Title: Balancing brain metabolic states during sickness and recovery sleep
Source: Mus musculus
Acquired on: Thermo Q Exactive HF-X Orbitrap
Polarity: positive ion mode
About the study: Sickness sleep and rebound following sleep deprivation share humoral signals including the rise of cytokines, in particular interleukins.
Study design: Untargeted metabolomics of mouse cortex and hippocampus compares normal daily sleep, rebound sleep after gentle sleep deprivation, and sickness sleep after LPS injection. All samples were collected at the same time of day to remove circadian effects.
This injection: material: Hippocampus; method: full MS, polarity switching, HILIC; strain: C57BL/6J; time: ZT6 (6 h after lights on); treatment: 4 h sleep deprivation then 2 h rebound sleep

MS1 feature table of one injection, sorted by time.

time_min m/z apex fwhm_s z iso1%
0.08 194.084 4.7e6 7 - -
0.10 154.990 6.4e5 3 - -
0.14 104.070 6.2e6 3 - -
0.14 114.066 4.4e6 10 - -
0.21 194.084 4.7e6 5 - -
0.21 239.138 4.6e6 23 - -
0.21 118.086 3.8e6 9 - -
0.25 124.097 1.5e6 9 - -
0.27 194.084 4.7e6 10 - -
0.27 85.076 1.3e6 5 - -
0.27 103.086 3.7e5 6 - -
0.33 114.066 3.9e6 13 - -
0.34 104.070 6.3e6 13 - -
0.42 110.071 5.4e5 9 - -
0.46 194.084 4.8e6 5 - -
0.48 85.076 1.5e6 5 - -
0.48 83.060 1.3e6 32 - -
0.48 98.071 7.4e5 8 - -
0.48 103.086 5.3e5 6 - -
0.50 122.071 2.8e5 8 - -
0.57 239.138 4.7e6 22 - -
0.57 114.066 4.0e6 23 - -
0.59 118.086 4.0e6 10 - -
0.59 132.102 1.5e6 32 - -
0.65 124.096 1.7e6 21 - -
0.67 86.060 1.1e6 29 - -
0.67 128.045 3.3e5 80 - -
0.69 118.086 3.9e6 11 - -
0.76 166.097 1.1e6 7 - -
0.78 194.084 4.9e6 19 - -
0.78 124.096 1.8e6 27 - -
0.78 176.055 1.2e6 29 - -
0.82 154.990 4.5e5 11 - -
0.88 194.084 4.9e6 23 - -
0.88 239.138 4.8e6 7 - -
0.88 118.086 3.9e6 7 - -
0.97 85.076 3.8e5 5 - -
1.07 112.087 8.7e5 5 - -
1.07 110.071 4.4e5 5 - -
1.07 85.076 4.2e5 5 - -
1.07 97.076 3.8e5 5 - -
1.07 122.071 3.3e5 5 - -
1.12 135.101 3.2e6 30 - -
1.16 85.076 1.4e6 5 - -
1.20 239.138 4.8e6 25 - -
1.22 475.296 1.9e6 7 1 29
1.22 440.266 4.0e5 8 - -
1.22 867.515 3.6e5 7 1 50
1.22 688.498 3.5e5 8 - -
1.24 884.541 1.9e6 8 1 68
1.24 577.518 1.7e6 8 1 46
1.24 361.273 1.0e6 10 1 30
1.24 492.322 8.5e5 7 1 34
1.24 766.557 4.6e5 7 1 45
1.24 603.533 4.4e5 11 - -
1.24 860.541 3.0e5 7 1 61
1.24 419.233 2.7e5 8 - -
1.26 788.541 1.8e6 8 1 49
1.26 812.542 1.2e6 8 1 51
1.26 880.510 1.2e6 8 1 43
1.26 515.288 9.6e5 9 1 26
1.26 551.333 6.5e5 9 1 26
1.26 92.947 4.2e5 7 - -
1.26 434.779 3.7e5 9 2 55
1.26 352.297 3.3e5 8 - -
1.26 856.510 3.0e5 6 1 50
1.26 384.581 2.9e5 5 3 63
1.26 343.198 2.8e5 8 - -
1.26 469.328 2.8e5 7 - -
1.26 605.549 2.7e5 9 - -
1.27 627.533 3.6e6 9 1 45
1.27 339.288 1.8e6 18 1 22
1.27 599.502 1.7e6 9 1 42
1.27 625.517 1.5e6 9 1 48
1.27 790.557 1.3e6 7 1 49
1.27 904.589 1.1e6 7 1 58
1.27 651.533 1.0e6 10 1 44
1.27 834.526 8.4e5 9 1 57
1.27 346.273 6.9e5 4 - -
1.27 762.526 5.8e5 7 1 51
1.27 902.573 5.2e5 8 1 50
1.27 887.562 4.7e5 8 1 51
1.27 876.557 4.1e5 8 1 55
1.27 840.573 4.0e5 8 1 45
1.27 810.526 3.8e5 7 - -
1.27 808.510 3.6e5 8 1 47
1.27 518.404 2.8e5 7 - -
1.27 227.127 2.8e5 9 - -
1.29 322.273 8.9e5 6 - -
1.29 532.338 7.9e5 9 - -
1.29 504.307 6.7e5 9 1 34
1.29 530.323 5.6e5 7 - -
1.29 449.148 4.9e5 7 - -
1.29 511.302 3.5e5 7 - -
1.29 557.286 3.4e5 8 - -
1.29 644.390 2.8e5 8 - -
1.29 466.174 2.7e5 6 - -
1.31 272.221 4.6e6 7 1 15
1.31 548.333 1.9e6 8 1 28
1.31 293.190 9.6e5 8 - -
1.31 295.190 8.2e5 6 - -
1.31 520.302 7.9e5 9 - -
1.31 546.318 5.7e5 8 - -
1.31 554.306 5.2e5 8 - -
1.31 560.333 4.5e5 7 - -
1.31 290.188 3.6e5 8 - -
1.31 604.358 2.9e5 7 - -
1.31 337.273 2.7e5 12 - -
1.33 107.049 1.7e6 4 - -
1.33 562.349 8.8e5 8 - -
1.33 297.242 5.8e5 8 - -
1.33 271.226 5.4e5 8 - -
1.33 623.502 4.3e5 10 - -
1.33 546.354 3.7e5 6 - -
1.33 295.226 3.3e5 8 - -
1.35 774.541 5.2e6 7 1 51
1.35 750.542 4.6e6 6 1 50
1.35 766.537 4.3e6 6 1 47
1.35 752.558 3.3e6 7 1 45
1.35 740.521 3.2e6 6 1 37
1.35 790.536 3.2e6 6 1 52
1.35 728.556 2.5e6 6 1 55
1.35 724.526 1.8e6 7 1 50
1.35 744.552 1.6e6 10 1 44
1.35 702.541 1.5e6 6 1 61
1.35 836.521 5.3e5 6 - -
1.35 726.542 4.9e5 4 - -
1.35 283.262 4.5e5 10 - -
1.35 756.588 4.4e5 4 - -
1.35 812.521 4.3e5 4 - -
1.35 311.184 3.5e5 6 - -
1.37 654.330 5.4e6 8 1 34
1.37 79.495 5.3e6 7 - -
1.37 107.049 5.2e6 6 - -
1.37 363.190 3.8e6 7 1 25
1.37 259.168 3.7e6 10 1 17
1.37 178.615 3.7e6 7 - -
1.37 79.496 3.4e6 7 - -
1.37 663.452 3.3e6 9 1 53
1.37 178.617 3.1e6 7 - -
1.37 621.309 2.3e6 6 1 35
1.37 455.180 1.9e6 9 - -
1.37 141.066 1.8e6 8 - -
1.37 712.451 1.8e6 8 1 55
1.37 178.865 1.7e6 7 - -
1.37 657.373 1.5e6 8 - -
1.37 178.868 1.4e6 7 - -
1.37 79.607 1.2e6 4 - -
1.37 718.536 1.2e6 11 1 41
1.37 680.479 1.1e6 7 - -
1.37 205.122 1.0e6 10 - -
1.37 219.174 1.0e6 19 - -
1.37 746.456 9.8e5 7 - -
1.37 601.310 9.4e5 8 - -
1.37 638.334 8.6e5 6 - -
1.37 79.607 7.9e5 4 - -
1.37 417.158 7.8e5 8 - -
1.37 355.069 7.3e5 6 - -
1.37 163.111 6.9e5 4 - -
1.37 699.501 5.8e5 9 - -
1.37 641.378 5.7e5 7 - -
1.37 715.315 5.6e5 7 - -
1.37 118.296 5.4e5 6 - -
1.37 674.400 5.0e5 3 - -
1.37 303.231 4.2e5 9 - -
1.37 738.505 3.5e5 4 - -
1.39 119.085 4.9e6 4 - -
1.39 391.283 2.4e6 10 1 38
1.39 531.273 2.0e6 10 1 34
1.39 597.555 8.6e5 9 - -
1.39 177.087 6.0e5 3 - -
1.39 610.333 4.0e5 6 - -
1.40 223.063 1.1e6 12 - -
1.40 151.097 9.9e5 6 - -
1.40 249.257 9.4e5 14 - -
1.42 267.267 6.2e6 10 1 19
1.42 199.036 3.3e6 14 - -
1.42 313.273 3.3e6 12 - -
1.42 381.296 2.8e6 22 - -
1.42 742.634 2.6e6 20 1 49
1.42 490.401 2.3e6 12 1 32
1.42 331.283 2.0e6 21 - -
1.42 98.984 1.7e6 19 - -
1.42 546.398 1.2e6 11 - -
1.42 313.328 1.0e6 6 - -
1.42 637.467 7.5e5 9 - -
1.42 441.337 6.2e5 7 - -
1.44 399.249 6.2e6 11 1 21
1.44 780.551 2.0e6 12 1 52
1.44 86.950 1.3e6 12 - -
1.44 590.425 1.3e6 3 - -
1.44 878.567 1.1e6 4 - -
1.44 209.153 9.8e5 9 - -
1.44 496.419 9.6e5 7 - -
1.44 593.440 8.6e5 6 - -
1.44 440.408 8.3e5 10 - -
1.44 340.356 7.6e5 12 - -
1.44 453.258 6.3e5 12 - -
1.44 89.618 6.2e5 6 - -
1.44 719.422 5.3e5 8 - -
